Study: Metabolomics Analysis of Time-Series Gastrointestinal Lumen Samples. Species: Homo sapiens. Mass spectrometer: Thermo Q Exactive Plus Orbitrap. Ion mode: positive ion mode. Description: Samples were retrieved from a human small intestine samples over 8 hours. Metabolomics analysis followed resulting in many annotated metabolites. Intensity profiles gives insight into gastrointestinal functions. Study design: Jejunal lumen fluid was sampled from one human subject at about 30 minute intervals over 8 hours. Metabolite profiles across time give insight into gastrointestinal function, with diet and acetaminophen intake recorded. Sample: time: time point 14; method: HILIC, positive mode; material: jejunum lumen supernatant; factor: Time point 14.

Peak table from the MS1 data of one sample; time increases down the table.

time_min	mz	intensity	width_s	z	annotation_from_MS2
5.76	110.0603	1.3e8	5	1
5.76	122.0967	3.6e6	7	-	C8H12N+
5.76	154.0866	3.0e6	5	1	C8H12NO2+
5.76	539.3241	2.9e6	3	1	C30H43N4O5+
5.79	279.1711	9.8e6	3	1
5.79	118.0654	2.9e6	23	-
5.81	466.2998	3.4e6	2	1	C26H44NO4S+
5.81	111.0637	3.0e6	3	-
5.82	271.1296	4.7e6	2	1	C12H19N2O5+
5.83	475.2926	5.3e6	3	1	C25H39N4O5+
5.84	83.0606	2.7e6	4	-
5.85	220.1198	7.4e6	3	1
5.86	468.2505	3.2e6	2	1	C26H34N3O5+
5.87	88.0759	3.5e6	6	-
5.87	466.2940	3.3e6	2	1	LPE 17:1, C22H44NO7P [M+H]+
5.89	130.0979	9.4e6	3	1	C5H12N3O+
5.91	500.2867	4.6e6	2	1
5.91	122.0967	3.0e6	6	-	C8H12N+
5.92	344.2553	5.4e6	3	1
5.97	220.1198	2.3e7	4	1	C10H14N5O+
5.99	112.0508	3.9e6	3	1
6.00	122.0967	2.8e6	5	-	C8H12N+
6.02	696.4183	1.5e7	2	1
6.02	355.2853	5.9e6	2	1
6.04	88.0759	2.7e6	5	-
6.07	196.0975	2.7e6	6	1
6.08	265.1192	3.1e6	3	1
6.08	140.0710	3.1e6	4	1	C7H10NO2+
6.09	370.1508	4.8e6	3	1	C17H24NO8+
6.10	696.4186	3.9e6	2	1
6.10	122.0968	2.7e6	7	-	C8H12N+
6.10	118.0654	2.5e6	6	-
6.12	88.0759	2.7e6	5	-
6.13	112.0508	3.0e6	3	1	C4H6N3O+
6.14	160.1337	3.4e7	3	1	C8H18NO2+
6.15	74.0966	2.6e6	2	-
6.17	318.1822	7.3e6	3	1
6.20	74.0966	3.0e6	6	-
6.20	118.0654	2.5e6	6	-
6.22	245.1867	1.9e7	4	1
6.22	88.0759	2.8e6	11	-
6.24	265.1555	3.2e6	3	1
6.25	140.0710	9.1e6	3	1	C7H10NO2+
6.26	510.3550	4.4e6	6	1
6.27	524.3707	1.5e7	4	1
6.28	466.3175	5.1e8	3	1	glycocholic acid, C26H43NO6 [M+H]+
6.28	483.3440	1.6e8	3	1	C26H47N2O6+
6.28	448.3069	1.4e8	3	1	glycocholic acid, C26H43NO6 [M+H-H2O]+
6.28	430.2962	9.8e7	3	1	C26H40NO4+
6.28	412.2856	3.3e7	3	1	C26H38NO3+
6.28	116.5769	5.7e6	3	-
6.28	116.5796	3.4e6	3	-
6.29	533.3269	1.3e8	2	1
6.29	516.3003	2.2e7	2	1
6.29	498.2896	2.0e7	2	1
6.29	480.2790	1.3e7	2	1
6.29	462.2685	8.5e6	2	1
6.33	511.3757	9.9e6	7	1
6.34	141.0934	5.3e6	1	-
6.35	279.1712	3.1e6	3	1	C15H23N2O3+
6.36	140.0901	2.3e8	3	1
6.37	88.0759	2.7e6	7	-
6.39	547.3064	3.1e6	2	1
6.39	432.3122	6.6e6	3	1	Glycoursodeoxycholic acid, C26H43NO5 [M+H-H2O]+
6.39	414.3015	4.2e6	3	1	C26H40NO3+
6.42	166.0868	2.1e7	3	1
6.44	759.2894	3.0e6	2	1
6.44	118.0654	2.6e6	11	-
6.48	74.0966	5.5e6	10	-
6.56	88.0759	2.7e6	8	-
6.60	74.0967	6.5e6	2	-
6.62	144.1023	3.6e6	3	1
6.64	74.0966	9.3e6	5	-
6.64	88.0759	2.6e6	2	-
6.67	88.0759	2.6e6	22	-
6.68	464.1929	3.0e6	2	1	C23H30NO9+
6.74	74.0966	1.1e7	5	1
6.75	254.1620	3.7e6	2	1
6.76	74.0967	1.1e7	3	-
6.76	141.0008	2.7e6	54	-
6.80	231.1710	5.3e6	4	1
6.83	74.0966	1.5e7	5	-
6.85	399.1774	4.9e6	2	1
6.86	162.0554	5.9e6	2	1	C9H8NO2+
6.86	354.1194	5.7e6	3	1
6.86	74.0966	1.5e7	4	-
6.91	158.1180	4.5e6	2	1
6.93	450.1771	2.5e6	2	1	C22H28NO9+
6.94	399.1774	5.7e6	2	1
6.94	111.0920	5.7e6	32	-
6.97	205.0979	1.7e7	3	1
6.97	188.0712	7.3e6	3	1
6.99	213.1482	8.7e6	3	1
6.99	212.1419	2.9e6	3	-
6.99	131.1183	3.0e6	3	1
7.00	166.0868	4.9e7	2	1
7.00	120.0811	1.5e7	2	1	C8H10N+
7.00	380.2191	6.5e6	2	1
7.00	128.1313	4.3e6	1	1
7.00	263.1399	2.9e6	6	1
7.01	74.0966	2.5e7	4	1
7.01	174.1370	2.1e7	2	1
7.01	118.0866	2.6e6	13	-
7.04	74.0966	2.6e7	4	-
7.06	152.0711	7.2e6	3	1	C8H10NO2+
7.09	122.9248	3.5e6	3	-
7.10	74.0966	2.9e7	5	1
7.13	132.1023	2.9e7	3	1
7.13	86.0966	8.9e6	3	1
7.14	142.1651	2.3e7	3	1
7.14	96.1594	7.0e6	3	1
7.17	144.1023	3.6e6	3	1
7.22	74.0966	3.5e7	6	-
7.27	207.1425	2.9e7	3	1
7.27	204.1237	1.2e7	3	1	C9H18NO4+
7.30	127.1431	1.6e8	3	1
7.30	118.0865	9.9e7	3	1
7.30	119.0899	5.2e6	3	1
7.30	132.1023	1.7e7	3	1
7.30	236.1500	2.9e6	3	1	C10H22NO5+
7.31	86.0966	8.1e6	3	1	C5H12N+
7.32	142.1651	1.5e7	3	1
7.32	96.1594	6.4e6	2	1
7.33	74.0966	3.9e7	8	-
7.33	139.1234	2.7e6	12	-
7.36	74.0966	3.9e7	2	-
7.37	144.1023	2.3e7	3	1	C7H14NO2+
7.37	229.1554	7.4e6	6	1	C11H21N2O3+
7.38	74.0967	3.9e7	2	1
7.38	62.0604	3.0e6	2	1
7.40	74.0966	4.2e7	4	1
7.45	139.1233	2.8e6	16	-
7.47	74.0966	4.5e7	4	-
7.48	118.0866	3.9e6	2	-
7.50	74.0966	4.5e7	2	-
7.52	74.0966	4.7e7	3	-
7.54	138.0553	1.9e8	3	1	C7H8NO2+
7.54	118.0865	4.0e6	3	-
7.54	160.0374	2.7e6	3	1
7.55	158.1090	3.2e6	3	1
7.56	74.0966	4.5e7	2	-
7.57	118.0865	4.3e6	2	-
7.62	118.0865	4.9e6	3	-
7.62	236.1499	3.5e6	3	1
7.65	118.0865	5.4e6	4	-
7.70	271.0756	7.5e6	3	1	C11H15N2O4S+
7.70	293.0575	5.8e6	3	1
7.71	74.0966	5.2e7	3	-
7.71	118.0866	5.4e6	16	-
7.74	113.1076	3.1e6	6	-
7.75	74.0966	5.4e7	10	1
7.75	70.0654	2.5e6	3	-
7.79	90.9769	3.7e6	2	-
7.83	123.1149	7.0e6	8	1
7.83	113.1076	3.0e6	3	-
7.84	165.1318	4.6e7	8	1
7.84	126.1368	7.2e6	10	1
7.84	229.1554	6.8e6	8	1
7.84	162.1129	4.4e6	8	1	C7H16NO3+
7.84	80.1313	3.7e6	2	-
7.85	90.9769	1.6e7	3	1
7.85	80.1312	3.9e6	7	-
7.86	226.9521	2.0e7	5	1
7.86	158.9645	5.8e6	5	1
7.86	187.1138	3.2e6	7	1
7.86	362.9273	3.2e6	6	1
7.87	236.0723	4.3e6	6	1
7.90	113.1076	3.7e6	4	-	C6H13N2+
7.91	277.0903	7.6e6	5	1	C9H18NaO8+
7.91	203.0532	2.5e6	7	1
7.93	123.1149	4.1e6	4	-
7.94	113.1076	5.0e6	2	-	C6H13N2+
7.95	80.1312	2.7e6	2	-
7.98	70.0653	3.0e6	2	-
7.98	141.0662	2.9e6	2	1
7.99	74.0966	5.9e7	7	1
7.99	217.0688	2.1e7	3	1
7.99	411.1484	6.3e6	2	1
7.99	479.1384	4.9e6	2	1
8.00	113.1076	6.2e6	6	-	C6H13N2+
8.00	111.0920	5.2e6	63	-
8.00	70.0653	2.8e6	4	-
8.01	74.0966	6.0e7	3	1
8.03	213.1241	5.7e6	5	1	C10H17N2O3+
8.03	139.1234	5.4e6	23	-
8.04	187.1083	5.7e6	2	1
8.04	116.1073	2.6e6	16	-	C6H14NO+
8.07	139.1234	5.2e6	17	-
8.09	256.0823	6.1e6	3	1
8.09	277.0861	3.4e6	3	1	C10H17N2O5S+
8.12	258.1093	5.1e6	2	1
8.19	132.0771	5.5e7	1	1	C4H10N3O2+
8.19	135.0959	3.1e7	1	1
8.19	266.1659	3.6e6	2	1
8.19	263.1470	2.9e6	2	1	C8H19N6O4+
8.20	132.0771	7.6e7	2	1	C4H10N3O2+
8.20	135.0959	4.2e7	2	1
8.20	246.1455	3.2e6	4	1	C10H20N3O4+
8.20	133.0804	3.1e6	3	1
8.22	94.0803	1.0e7	3	1
